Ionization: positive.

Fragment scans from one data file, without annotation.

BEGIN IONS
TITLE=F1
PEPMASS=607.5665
607.5607 100
603.5349 7
END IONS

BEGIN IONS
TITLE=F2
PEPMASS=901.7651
606.5456 100
606.5602 75
607.5800 17
603.5317 8
END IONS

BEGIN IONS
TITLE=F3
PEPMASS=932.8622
635.5972 100
634.5784 11
END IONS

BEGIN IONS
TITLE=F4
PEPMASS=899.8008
899.8009 100
621.5822 49
649.6119 34
635.5963 16
650.6212 4
END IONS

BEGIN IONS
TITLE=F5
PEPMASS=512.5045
512.5005 100
END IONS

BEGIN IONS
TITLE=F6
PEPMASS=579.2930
301.1362 100
277.2212 40
277.2128 35
END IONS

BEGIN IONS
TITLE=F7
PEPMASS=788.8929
788.8915 100
537.4815 12
END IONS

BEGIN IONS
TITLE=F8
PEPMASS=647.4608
647.4558 100
END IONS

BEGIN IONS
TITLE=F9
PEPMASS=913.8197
607.5663 100
913.8104 95
635.5933 66
523.4789 16
629.5454 5
END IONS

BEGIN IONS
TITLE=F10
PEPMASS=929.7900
636.6002 100
END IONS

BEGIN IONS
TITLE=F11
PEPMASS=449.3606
449.3560 100
301.1347 29
301.1398 13
END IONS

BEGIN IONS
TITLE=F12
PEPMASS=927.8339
649.6122 100
927.8354 69
537.4818 41
678.6398 12
650.6171 9
524.4769 5
END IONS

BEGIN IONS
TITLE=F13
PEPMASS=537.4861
537.4828 100
END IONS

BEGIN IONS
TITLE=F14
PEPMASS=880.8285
579.5369 100
END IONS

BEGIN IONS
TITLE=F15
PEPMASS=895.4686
302.9624 100
895.4784 6
END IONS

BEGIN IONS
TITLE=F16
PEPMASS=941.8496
663.6295 100
941.8508 55
551.4995 45
691.6609 16
523.4668 8
678.6415 7
665.6395 6
END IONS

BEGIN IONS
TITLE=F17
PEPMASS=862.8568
862.8544 100
311.2933 78
END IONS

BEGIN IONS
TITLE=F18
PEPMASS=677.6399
413.2640 100
301.1386 35
413.2772 25
677.6449 12
END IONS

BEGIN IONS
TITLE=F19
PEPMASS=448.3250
413.2668 100
END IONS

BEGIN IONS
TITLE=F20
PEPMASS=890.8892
890.8807 100
311.2933 47
606.6157 28
END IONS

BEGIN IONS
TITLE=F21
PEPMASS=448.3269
413.2674 100
END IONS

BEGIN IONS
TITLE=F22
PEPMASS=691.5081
413.2663 100
301.1426 16
301.1357 15
414.2770 13
414.2632 9
END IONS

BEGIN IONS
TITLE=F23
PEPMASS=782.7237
523.4698 100
END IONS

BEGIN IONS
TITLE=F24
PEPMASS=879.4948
286.9897 100
879.4924 41
287.9906 5
END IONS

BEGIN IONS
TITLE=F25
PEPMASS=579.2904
301.1389 100
301.1488 39
568.5654 29
END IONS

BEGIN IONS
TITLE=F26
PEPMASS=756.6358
413.2603 100
523.4710 61
413.2794 53
END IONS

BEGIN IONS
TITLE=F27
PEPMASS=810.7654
537.4902 100
414.2705 75
414.2601 34
551.5090 17
301.1411 5
END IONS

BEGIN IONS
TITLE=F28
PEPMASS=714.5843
551.3242 100
495.2666 33
END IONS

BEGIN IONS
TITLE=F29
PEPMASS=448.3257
413.2665 100
414.2738 11
END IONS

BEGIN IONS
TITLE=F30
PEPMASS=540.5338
540.5292 100
END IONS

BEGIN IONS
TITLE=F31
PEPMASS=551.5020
540.5417 100
537.4883 64
END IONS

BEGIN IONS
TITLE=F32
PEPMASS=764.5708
495.4417 100
413.2615 28
523.4821 6
509.4667 5
END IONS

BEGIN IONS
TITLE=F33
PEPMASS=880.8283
441.3205 100
END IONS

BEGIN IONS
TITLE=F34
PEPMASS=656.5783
648.4637 100
495.2652 56
607.3882 22
651.4206 9
647.3058 5
END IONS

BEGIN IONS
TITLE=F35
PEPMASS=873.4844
286.9896 100
287.9876 10
END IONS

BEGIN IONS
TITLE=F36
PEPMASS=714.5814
551.3279 100
607.3885 74
495.2664 44
551.5029 21
705.5228 12
END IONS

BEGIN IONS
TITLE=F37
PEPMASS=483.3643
483.3658 100
END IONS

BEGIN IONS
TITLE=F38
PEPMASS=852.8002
579.5311 100
END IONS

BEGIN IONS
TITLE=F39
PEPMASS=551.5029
550.6244 100
551.5017 66
550.6360 34
END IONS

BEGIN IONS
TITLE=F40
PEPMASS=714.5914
495.2610 100
552.3264 67
552.3400 33
441.3123 9
455.3422 6
END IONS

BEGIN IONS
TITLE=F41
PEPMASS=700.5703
413.2659 100
693.4509 45
301.1411 30
414.2707 20
581.2393 9
441.3182 9
537.4910 4
END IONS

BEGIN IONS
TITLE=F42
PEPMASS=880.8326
607.5609 100
END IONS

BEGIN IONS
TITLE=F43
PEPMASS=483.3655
483.3643 100
477.3938 25
END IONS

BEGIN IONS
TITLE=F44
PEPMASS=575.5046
575.5042 100
265.2498 3
237.2231 2
END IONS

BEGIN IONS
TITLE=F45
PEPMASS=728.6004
551.3281 100
607.3919 50
END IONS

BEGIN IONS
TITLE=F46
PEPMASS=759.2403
575.5031 100
END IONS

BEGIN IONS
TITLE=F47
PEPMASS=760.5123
575.5031 100
END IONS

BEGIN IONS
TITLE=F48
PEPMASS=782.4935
207.9967 100
575.5079 81
END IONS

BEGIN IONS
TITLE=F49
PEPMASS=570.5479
570.5467 100
563.5050 78
301.1397 15
END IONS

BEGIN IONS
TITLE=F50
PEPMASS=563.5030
563.5023 100
550.6311 32
END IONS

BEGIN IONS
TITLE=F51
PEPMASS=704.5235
301.1459 100
186.0780 61
667.4251 27
521.4630 9
END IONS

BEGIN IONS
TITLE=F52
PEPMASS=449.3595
413.2670 100
END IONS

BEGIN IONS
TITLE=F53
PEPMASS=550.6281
550.6257 100
549.4840 16
END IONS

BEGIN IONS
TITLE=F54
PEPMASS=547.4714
547.4693 100
END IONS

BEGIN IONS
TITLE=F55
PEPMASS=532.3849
515.3549 100
515.3701 60
403.2347 36
END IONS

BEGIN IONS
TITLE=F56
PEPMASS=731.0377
184.0754 100
184.1096 6
185.0770 6
END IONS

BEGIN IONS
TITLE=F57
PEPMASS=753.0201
569.4565 100
547.4740 35
693.4481 30
709.4191 5
END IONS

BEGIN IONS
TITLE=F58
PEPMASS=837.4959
476.3116 100
END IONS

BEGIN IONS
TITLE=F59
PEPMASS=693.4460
569.4536 100
548.4742 23
693.4496 8
END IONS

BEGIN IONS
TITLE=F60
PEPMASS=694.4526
569.4536 100
548.4742 21
END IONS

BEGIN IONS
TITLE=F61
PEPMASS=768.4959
570.5364 100
709.4219 51
195.0036 19
768.4924 10
END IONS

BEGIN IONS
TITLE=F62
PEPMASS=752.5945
569.4562 100
547.4736 40
693.4479 23
570.5484 5
END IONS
